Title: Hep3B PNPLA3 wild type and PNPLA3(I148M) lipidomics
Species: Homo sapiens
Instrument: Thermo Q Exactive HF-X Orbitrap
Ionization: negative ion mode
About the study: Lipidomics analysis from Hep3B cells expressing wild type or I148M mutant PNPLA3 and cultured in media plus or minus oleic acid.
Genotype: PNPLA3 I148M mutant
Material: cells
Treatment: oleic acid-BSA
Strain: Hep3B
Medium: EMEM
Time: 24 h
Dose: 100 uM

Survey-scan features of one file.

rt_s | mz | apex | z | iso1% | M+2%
1118 | 790.6554 | 1.3e5 | 1 | 51 | 20
1119 | 1435.9690 | 1.2e5 | 1 | 78 | 37
1119 | 1497.9740 | 5.2e4 | 1 | 88 | -
1119 | 678.5482 | 4.1e4 | - | - | -
1120 | 1394.9177 | 7.1e4 | - | - | -
1122 | 1419.9303 | 2.6e5 | 1 | 86 | -
1122 | 1011.8114 | 7.6e4 | 1 | 70 | -
1122 | 917.7059 | 6.3e4 | 1 | 45 | -
1123 | 698.4715 | 1.0e5 | 2 | 71 | -
1123 | 1487.9181 | 7.3e4 | 1 | 135 | 61
1123 | 890.6859 | 6.7e4 | - | - | -
1123 | 1555.9053 | 5.6e4 | 1 | 87 | 46
1123 | 985.7960 | 5.2e4 | - | - | -
1123 | 249.0331 | 5.1e4 | - | - | -
1123 | 724.6749 | 4.3e4 | - | - | -
1123 | 248.9484 | 5.2e4 | - | - | -
1124 | 736.5852 | 1.2e5 | - | - | -
1126 | 820.7414 | 5.0e4 | - | - | -
1127 | 711.4795 | 1.6e5 | 2 | 70 | -
1127 | 846.7562 | 1.1e5 | 1 | 61 | -
1127 | 1581.9207 | 7.7e4 | 1 | 98 | 45
1127 | 1495.9625 | 5.1e4 | 1 | 67 | -
1127 | 1649.9069 | 4.5e4 | 1 | 99 | -
1128 | 1473.9767 | 2.5e5 | 1 | 89 | -
1128 | 551.5410 | 2.0e5 | - | - | -
1128 | 834.7561 | 1.3e5 | 1 | 58 | -
1129 | 1513.9328 | 1.5e5 | 1 | 81 | 46
1130 | 1427.9774 | 9.8e4 | - | - | -
1130 | 856.6803 | 6.2e4 | - | - | -
1131 | 859.5895 | 1.8e5 | - | - | -
1131 | 1385.9480 | 8.4e4 | - | - | -
1131 | 473.2826 | 7.1e4 | - | - | -
1131 | 839.6188 | 5.6e4 | 1 | 63 | 64
1131 | 248.8857 | 4.8e4 | - | - | -
1131 | 737.5808 | 9.0e4 | - | - | -
1131 | 702.5876 | 8.9e4 | - | - | -
1132 | 552.5444 | 8.9e4 | - | - | -
1133 | 1471.9617 | 2.9e5 | 1 | 88 | -
1133 | 1386.9517 | 9.9e4 | 1 | 39 | -
1133 | 1607.9356 | 6.5e4 | 1 | 77 | 47
1134 | 1539.9485 | 7.9e4 | 1 | 106 | 56
1134 | 462.3226 | 4.7e4 | - | - | -
1136 | 1411.9641 | 2.3e5 | 1 | 85 | 45
1136 | 738.5832 | 4.3e4 | - | - | -
1137 | 724.4872 | 1.0e5 | 2 | 99 | -
1137 | 344.9791 | 7.3e4 | - | - | -
1137 | 1433.9441 | 4.4e4 | 1 | 68 | -
1139 | 861.5927 | 4.8e4 | - | - | -
1139 | 1476.9977 | 2.3e5 | - | - | -
1140 | 1498.9787 | 5.1e4 | 1 | 94 | 69
1141 | 1437.9813 | 2.0e5 | 1 | 96 | 53
1141 | 1459.9604 | 4.2e4 | 1 | 109 | -
1142 | 1375.9549 | 9.0e4 | - | - | -
1143 | 504.9364 | 6.6e4 | - | - | -
1144 | 699.9808 | 7.7e4 | - | - | -
1144 | 249.0292 | 6.2e4 | - | - | -
1145 | 1373.9483 | 2.2e5 | 1 | 80 | -
1145 | 820.7403 | 1.2e5 | 1 | 53 | -
1145 | 227.0923 | 5.7e4 | - | - | -
1146 | 822.7536 | 6.2e4 | 1 | 56 | -
1146 | 1421.9460 | 2.3e5 | 1 | 73 | -
1146 | 846.7557 | 1.2e5 | 1 | 72 | -
1146 | 699.4786 | 6.0e4 | 1 | 41 | -
1146 | 1489.9359 | 5.9e4 | 1 | 111 | -
1146 | 1065.8186 | 4.4e4 | - | - | -
1147 | 735.5819 | 2.2e5 | - | - | -
1147 | 748.6186 | 4.8e4 | - | - | -
1148 | 1651.9221 | 4.9e4 | 1 | 89 | -
1148 | 1557.9244 | 4.6e4 | - | - | -
1149 | 712.9890 | 1.5e5 | 1 | 27 | -
1149 | 1515.9485 | 1.4e5 | - | - | -
1149 | 249.0362 | 5.7e4 | - | - | -
1149 | 716.6165 | 4.2e4 | - | - | -
1149 | 587.4717 | 4.1e4 | - | - | -
1150 | 584.5333 | 1.1e5 | - | - | -
1150 | 1583.9353 | 8.2e4 | 1 | 99 | 45
1151 | 383.3531 | 4.0e4 | - | - | -
1152 | 555.4984 | 3.0e5 | - | - | -
1152 | 712.4871 | 1.6e5 | 1 | 40 | -
1152 | 1516.9529 | 1.2e5 | 1 | 53 | -
1152 | 485.4198 | 1.1e5 | 1 | 34 | -
1152 | 500.4386 | 1.1e5 | - | - | -
1152 | 513.4515 | 1.0e5 | - | - | -
1152 | 455.4107 | 6.4e4 | - | - | -
1152 | 214.4746 | 6.2e4 | - | - | -
1152 | 557.5028 | 4.2e4 | - | - | -
1152 | 542.4860 | 4.1e4 | - | - | -
1153 | 583.5303 | 2.3e5 | - | - | -
1154 | 527.4668 | 4.0e5 | - | - | -
1154 | 1473.9773 | 3.7e5 | 1 | 95 | 78
1154 | 565.5565 | 2.4e5 | 1 | 43 | -
1154 | 611.5618 | 1.7e5 | - | - | -
1154 | 541.4834 | 8.9e4 | - | - | -
1154 | 236.1052 | 7.6e4 | - | - | -
1154 | 221.1544 | 6.5e4 | - | - | -
1155 | 1541.9635 | 1.2e5 | 1 | 98 | 57
1155 | 862.6854 | 8.8e4 | 1 | 62 | -
1155 | 580.5757 | 8.2e4 | - | - | -
1155 | 1609.9508 | 7.1e4 | 1 | 109 | 54
1155 | 1677.9402 | 5.9e4 | 1 | 78 | -
1156 | 725.4953 | 1.4e5 | 2 | 84 | -
1156 | 481.3324 | 1.0e5 | - | - | -
1156 | 407.1687 | 8.5e4 | - | - | -
1156 | 248.8892 | 7.8e4 | - | - | -
1156 | 1294.1267 | 6.1e4 | 1 | 93 | -
1157 | 528.4699 | 1.6e5 | - | - | -
1157 | 640.5953 | 5.3e4 | - | - | -
1158 | 244.9005 | 8.4e4 | - | - | -
1159 | 1413.9796 | 1.4e5 | 1 | 84 | 38
1159 | 1387.9635 | 4.4e4 | - | - | -
1160 | 228.9055 | 3.9e5 | - | - | -
1160 | 214.4739 | 4.9e4 | - | - | -
1161 | 248.8851 | 1.0e5 | - | - | -
1161 | 1479.0131 | 1.7e5 | - | - | -
1161 | 623.5985 | 4.5e4 | - | - | -
1162 | 604.8717 | 4.2e4 | - | - | -
1163 | 249.0334 | 1.3e5 | - | - | -
1163 | 582.8806 | 7.2e4 | - | - | -
1164 | 1439.9951 | 2.1e5 | 1 | 81 | 39
1164 | 504.9364 | 1.5e5 | - | - | -
1164 | 556.8811 | 6.9e4 | - | - | -
1164 | 848.7716 | 6.8e4 | 1 | 68 | -
1164 | 248.9406 | 6.6e4 | - | - | -
1164 | 597.5458 | 4.9e4 | - | - | -
1164 | 273.9805 | 4.8e4 | - | - | -
1164 | 578.8689 | 4.5e4 | - | - | -
1164 | 248.9928 | 4.1e4 | - | - | -
1165 | 306.9192 | 1.1e5 | - | - | -
1165 | 656.8854 | 8.9e4 | - | - | -
1165 | 468.8965 | 8.9e4 | - | - | -
1165 | 822.7564 | 8.6e4 | 1 | 52 | -
1165 | 612.5643 | 8.3e4 | - | - | -
1165 | 469.9131 | 5.5e4 | - | - | -
1165 | 436.9495 | 5.0e4 | - | - | -
1165 | 404.9294 | 4.4e4 | - | - | -
1165 | 308.9161 | 4.0e4 | - | - | -
1166 | 588.8978 | 1.0e5 | - | - | -
1166 | 510.8813 | 6.7e4 | - | - | -
1166 | 248.9884 | 4.4e4 | - | - | -
1166 | 288.1398 | 4.3e4 | - | - | -
1167 | 570.5174 | 4.7e4 | - | - | -
1168 | 579.5723 | 1.7e5 | - | - | -
1168 | 1467.0166 | 5.4e4 | - | - | -
1169 | 1592.3763 | 7.7e4 | 1 | 94 | 63
1169 | 1013.8264 | 7.0e4 | - | - | -
1169 | 975.9076 | 4.4e4 | - | - | -
1170 | 995.8760 | 1.9e5 | 1 | 78 | 28
1170 | 1095.8545 | 4.4e4 | 1 | 92 | -
1171 | 798.6060 | 1.1e5 | - | - | -
1171 | 843.5937 | 4.3e4 | - | - | -
1172 | 1375.9633 | 1.0e5 | 1 | 88 | -
1172 | 511.4734 | 5.4e4 | - | - | -
1173 | 1449.9774 | 3.1e5 | 1 | 81 | -
1173 | 639.5932 | 1.0e5 | - | - | -
1173 | 713.4952 | 9.0e4 | - | - | -
1173 | 457.3884 | 6.6e4 | - | - | -
1173 | 1585.9508 | 5.8e4 | 1 | 91 | 56
1173 | 1491.9518 | 4.5e4 | - | - | -
1174 | 1517.9635 | 1.0e5 | 1 | 71 | 44
1174 | 1294.1270 | 4.4e4 | - | - | -
1175 | 569.5146 | 6.9e4 | - | - | -
1176 | 499.4355 | 2.7e5 | - | - | -
1176 | 556.5014 | 1.3e5 | - | - | -
1176 | 229.9055 | 5.2e4 | - | - | -
1176 | 1475.9922 | 3.1e5 | 1 | 90 | 66
1176 | 726.5025 | 1.1e5 | - | - | -
1176 | 594.5914 | 8.9e4 | - | - | -
1176 | 667.6238 | 7.2e4 | - | - | -
1176 | 1612.9689 | 5.3e4 | - | - | -
1177 | 299.9190 | 3.4e5 | 1 | 13 | -
1177 | 1543.9794 | 1.0e5 | 1 | 90 | 41
1177 | 296.8930 | 6.0e4 | - | - | -
1177 | 1014.8302 | 4.2e4 | - | - | -
1178 | 713.9967 | 8.2e4 | - | - | -
1178 | 874.7869 | 5.9e4 | 1 | 52 | -
1179 | 248.8901 | 2.5e5 | - | - | -
1179 | 607.6038 | 1.4e5 | - | - | -
1179 | 297.0589 | 5.4e4 | - | - | -
1179 | 371.0448 | 5.1e4 | - | - | -
1180 | 848.7718 | 2.8e5 | 1 | 62 | 31
1180 | 204.9700 | 1.8e5 | - | - | -
1180 | 727.0043 | 1.2e5 | 2 | 47 | -
1180 | 847.7033 | 7.4e4 | - | - | -
1180 | 430.9290 | 5.9e4 | - | - | -
1180 | 285.0315 | 5.5e4 | - | - | -
1180 | 210.9687 | 4.7e4 | - | - | -
1180 | 277.1444 | 4.6e4 | - | - | -
1181 | 207.0884 | 7.3e4 | - | - | -
1181 | 308.9160 | 6.2e4 | - | - | -
1181 | 259.9339 | 4.3e4 | - | - | -
1182 | 249.0368 | 1.5e5 | - | - | -
1182 | 220.8772 | 1.1e5 | - | - | -
1182 | 1481.0276 | 1.1e5 | 1 | 52 | -
1182 | 873.7193 | 7.9e4 | 1 | 56 | -
1182 | 1415.9933 | 6.6e4 | - | - | -
1182 | 328.9978 | 5.3e4 | - | - | -
1182 | 396.8910 | 5.0e4 | - | - | -
1182 | 645.1507 | 4.6e4 | - | - | -
1183 | 358.0484 | 4.1e4 | - | - | -
1184 | 387.1024 | 4.4e4 | - | - | -
1184 | 673.4800 | 4.1e4 | - | - | -
1184 | 378.9183 | 3.9e5 | - | - | -
1184 | 222.8779 | 1.5e5 | - | - | -
1184 | 367.9066 | 1.1e5 | - | - | -
1184 | 1442.0114 | 1.1e5 | 1 | 86 | 56
1184 | 218.8776 | 6.0e4 | - | - | -
1184 | 240.9284 | 5.1e4 | - | - | -
1184 | 248.7130 | 4.8e4 | - | - | -
1185 | 949.7505 | 1.4e5 | 1 | 54 | -
1185 | 224.8799 | 7.7e4 | - | - | -
1185 | 359.0708 | 7.7e4 | - | - | -
1185 | 396.9677 | 7.0e4 | - | - | -
1185 | 298.9573 | 5.7e4 | - | - | -
1185 | 265.9506 | 5.4e4 | - | - | -
1185 | 511.4732 | 4.9e4 | - | - | -
1185 | 371.9011 | 4.6e4 | - | - | -
1185 | 372.9014 | 4.5e4 | - | - | -
1185 | 326.9046 | 4.2e4 | - | - | -
1186 | 362.9412 | 1.4e5 | - | - | -
1186 | 330.9933 | 7.0e4 | - | - | -
1186 | 923.7344 | 6.5e4 | 1 | 66 | -
1186 | 1416.9970 | 6.2e4 | - | - | -
1186 | 471.4042 | 5.4e4 | - | - | -
1186 | 368.8894 | 4.8e4 | - | - | -
1186 | 373.0497 | 4.5e4 | - | - | -
1186 | 410.9664 | 4.3e4 | - | - | -
1187 | 202.9285 | 2.0e5 | - | - | -
1187 | 332.9220 | 1.9e5 | - | - | -
1187 | 593.5880 | 1.7e5 | - | - | -
1187 | 248.8838 | 1.7e5 | - | - | -
1187 | 334.9972 | 1.5e5 | - | - | -
1187 | 402.9847 | 1.4e5 | - | - | -
1187 | 348.9540 | 1.1e5 | - | - | -
1187 | 288.9365 | 6.6e4 | - | - | -
1187 | 300.9019 | 5.1e4 | - | - | -
1187 | 328.9035 | 4.5e4 | - | - | -
1188 | 238.9316 | 1.7e5 | - | - | -
1188 | 400.9092 | 1.5e5 | - | - | -
1188 | 1294.1254 | 9.6e4 | 1 | 88 | -
1188 | 248.9277 | 7.8e4 | - | - | -
1188 | 394.8919 | 5.2e4 | - | - | -
1189 | 452.9227 | 3.7e5 | 1 | 12 | -
1189 | 446.9057 | 2.1e5 | - | - | -
1189 | 468.8965 | 1.1e5 | - | - | -
1189 | 231.9852 | 5.2e4 | - | - | -
1190 | 514.8930 | 1.4e5 | - | - | -
1190 | 374.9066 | 1.2e5 | - | - | -
1190 | 442.8940 | 1.0e5 | - | - | -
1190 | 248.9795 | 8.4e4 | - | - | -
1190 | 464.9549 | 5.4e4 | - | - | -
1190 | 530.8670 | 4.6e4 | - | - | -
1190 | 376.9038 | 4.6e4 | - | - | -
1190 | 572.9245 | 4.2e4 | - | - | -
1191 | 504.9365 | 2.4e5 | - | - | -
1191 | 536.8840 | 1.6e5 | - | - | -
1191 | 588.8975 | 1.3e5 | - | - | -
1191 | 656.8852 | 8.9e4 | - | - | -
1191 | 333.9380 | 8.7e4 | - | - | -
1191 | 510.8812 | 5.9e4 | - | - | -
1191 | 296.8925 | 5.6e4 | - | - | -
1191 | 488.8928 | 4.7e4 | - | - | -
1191 | 672.8590 | 4.3e4 | - | - | -
1191 | 352.9879 | 4.2e4 | - | - | -
1192 | 797.6025 | 9.1e4 | 1 | 52 | -
1192 | 624.8682 | 5.1e4 | - | - | -
1192 | 859.5867 | 4.2e4 | - | - | -
1193 | 813.5976 | 1.9e5 | 1 | 50 | -
1193 | 715.6130 | 6.2e4 | - | - | -
1193 | 604.8714 | 4.5e4 | - | - | -
1194 | 297.0591 | 6.5e4 | - | - | -
1194 | 695.6551 | 5.5e4 | - | - | -
1195 | 1403.9950 | 2.6e5 | 1 | 82 | 42
1195 | 216.8792 | 1.0e5 | - | - | -
1195 | 559.4399 | 5.2e4 | - | - | -
1195 | 715.0043 | 4.9e4 | - | - | -
1196 | 1478.0081 | 1.7e5 | 1 | 82 | -
1196 | 250.1085 | 1.2e5 | - | - | -
1196 | 247.8197 | 1.1e5 | - | - | -
1196 | 214.4754 | 1.1e5 | - | - | -
1196 | 1545.9933 | 6.4e4 | - | - | -
1196 | 965.7378 | 5.9e4 | - | - | -
1196 | 328.9977 | 4.3e4 | - | - | -
1197 | 975.7662 | 3.7e5 | 1 | 67 | 21
1197 | 248.9796 | 9.3e4 | - | - | -
1197 | 300.9198 | 4.9e4 | - | - | -
1197 | 435.8938 | 4.8e4 | - | - | -
1198 | 286.0268 | 2.5e5 | - | - | -
1198 | 949.7506 | 1.9e5 | 1 | 60 | -
1198 | 248.9405 | 1.1e5 | - | - | -
1198 | 727.5111 | 7.0e4 | 2 | 74 | -
1198 | 954.8491 | 5.7e4 | - | - | -
1198 | 266.9323 | 5.6e4 | - | - | -
1199 | 221.8785 | 7.0e4 | - | - | -
1200 | 430.0691 | 1.2e5 | - | - | -
1200 | 227.9815 | 9.1e4 | - | - | -
1200 | 1482.0382 | 8.1e4 | 1 | 80 | 37
1200 | 294.1792 | 6.4e4 | - | - | -
1200 | 1433.0208 | 6.2e4 | - | - | -
1200 | 288.1399 | 4.2e4 | - | - | -
1201 | 1480.0200 | 1.2e5 | - | - | -
1201 | 367.9606 | 5.6e4 | - | - | -
1201 | 274.9765 | 1.8e5 | - | - | -
1201 | 538.9595 | 9.1e4 | - | - | -
1201 | 442.8940 | 9.0e4 | - | - | -
1201 | 532.9423 | 4.8e4 | - | - | -
1201 | 610.5619 | 4.2e4 | - | - | -
1202 | 813.5980 | 1.5e5 | 1 | 60 | -
1202 | 608.6072 | 6.5e4 | - | - | -
1202 | 737.5815 | 4.6e4 | - | - | -
1202 | 604.8721 | 4.6e4 | - | - | -
1203 | 588.8978 | 1.4e5 | - | - | -
1203 | 762.6022 | 8.2e4 | 1 | 50 | -
1203 | 582.8805 | 6.9e4 | - | - | -
1203 | 510.8811 | 5.8e4 | - | - | -
1203 | 401.9255 | 5.7e4 | - | - | -
1203 | 715.6134 | 5.0e4 | - | - | -
1203 | 273.9804 | 4.3e4 | - | - | -
1204 | 504.9363 | 2.3e5 | - | - | -
1204 | 656.8851 | 9.5e4 | - | - | -
1204 | 470.9719 | 8.8e4 | - | - | -
1204 | 798.6054 | 4.7e4 | - | - | -
1204 | 488.8936 | 4.5e4 | - | - | -
1204 | 369.9646 | 4.2e4 | - | - | -
1205 | 249.0346 | 2.2e5 | - | - | -
1205 | 306.9190 | 1.6e5 | - | - | -
1205 | 248.9751 | 1.5e5 | - | - | -
1205 | 436.9492 | 8.7e4 | - | - | -
1205 | 443.0622 | 5.8e4 | - | - | -
1205 | 376.9037 | 5.0e4 | - | - | -
1206 | 462.3229 | 5.0e4 | - | - | -
1206 | 372.9015 | 4.2e4 | - | - | -
1207 | 267.0099 | 1.7e5 | - | - | -
1207 | 248.9797 | 7.9e4 | - | - | -
1207 | 248.9882 | 7.3e4 | - | - | -
1207 | 328.9804 | 5.3e4 | - | - | -
1208 | 951.7661 | 3.1e5 | 1 | 66 | 27
1208 | 942.8497 | 8.5e4 | - | - | -
1208 | 941.7372 | 4.3e4 | - | - | -
1208 | 303.9134 | 4.2e4 | - | - | -
1209 | 977.7816 | 2.5e5 | 1 | 65 | 25
1209 | 304.9139 | 8.3e4 | - | - | -
1209 | 248.9845 | 6.4e4 | - | - | -
1209 | 356.1439 | 6.4e4 | - | - | -
1209 | 228.9634 | 4.7e4 | - | - | -
1209 | 968.7561 | 4.6e4 | - | - | -
1209 | 227.9666 | 4.1e4 | - | - | -
1210 | 426.4036 | 5.8e4 | - | - | -
1210 | 925.7504 | 2.0e5 | 1 | 61 | -
1212 | 242.1760 | 7.1e4 | - | - | -
1212 | 257.0518 | 5.4e4 | - | - | -
1212 | 856.7631 | 4.3e4 | 1 | 74 | -
1213 | 891.7219 | 6.5e4 | 1 | 63 | 46
1214 | 849.7190 | 2.0e5 | 1 | 67 | 19
1214 | 215.0046 | 7.9e4 | - | - | -
1215 | 1003.7976 | 1.1e5 | 1 | 68 | 33
1215 | 299.0263 | 4.3e4 | - | - | -
1215 | 285.9087 | 4.2e4 | - | - | -
1215 | 217.0002 | 4.1e4 | - | - | -
1216 | 225.0073 | 1.0e5 | - | - | -
1216 | 248.8849 | 7.4e4 | - | - | -
1217 | 226.9656 | 2.9e5 | - | - | -
1217 | 977.7818 | 2.2e5 | 1 | 52 | -
1218 | 239.0923 | 7.3e4 | - | - | -
1218 | 211.0972 | 6.0e4 | - | - | -
1219 | 484.9998 | 1.2e5 | - | - | -
1219 | 429.1505 | 6.9e4 | - | - | -
1219 | 268.9544 | 5.2e4 | - | - | -
1219 | 243.9466 | 4.9e4 | - | - | -
1220 | 250.1086 | 1.2e5 | - | - | -
1220 | 219.8783 | 1.2e5 | - | - | -
1220 | 247.8197 | 1.2e5 | - | - | -
1220 | 667.6238 | 5.9e4 | - | - | -
1220 | 288.9365 | 5.4e4 | - | - | -
1221 | 555.4986 | 2.3e5 | - | - | -
1221 | 286.0268 | 1.8e5 | - | - | -
1221 | 701.5841 | 1.3e5 | - | - | -
1221 | 1459.0422 | 7.1e4 | 1 | 44 | -
1221 | 622.6227 | 6.8e4 | - | - | -
1221 | 581.1382 | 4.9e4 | - | - | -
1221 | 727.5999 | 4.4e4 | - | - | -
1221 | 394.8919 | 4.2e4 | - | - | -
1221 | 298.9573 | 4.1e4 | - | - | -
1222 | 400.9091 | 1.4e5 | - | - | -
1222 | 348.9540 | 1.3e5 | - | - | -
1222 | 436.9492 | 9.4e4 | - | - | -
1222 | 956.8656 | 6.5e4 | - | - | -
1222 | 202.9392 | 5.4e4 | - | - | -
1222 | 271.2282 | 5.0e4 | - | - | -
1222 | 272.0192 | 4.7e4 | - | - | -
1222 | 762.6032 | 4.5e4 | - | - | -
1223 | 249.0333 | 2.3e5 | - | - | -
1223 | 267.0099 | 1.7e5 | - | - | -
1223 | 248.9689 | 1.3e5 | 1 | 25 | -
1223 | 514.8929 | 1.2e5 | - | - | -
1223 | 953.7819 | 1.1e5 | 1 | 64 | -
1223 | 374.9066 | 9.2e4 | - | - | -
1223 | 470.9719 | 8.5e4 | - | - | -
1223 | 538.9594 | 7.0e4 | - | - | -
1223 | 713.6201 | 6.7e4 | - | - | -
1223 | 442.8940 | 6.1e4 | - | - | -
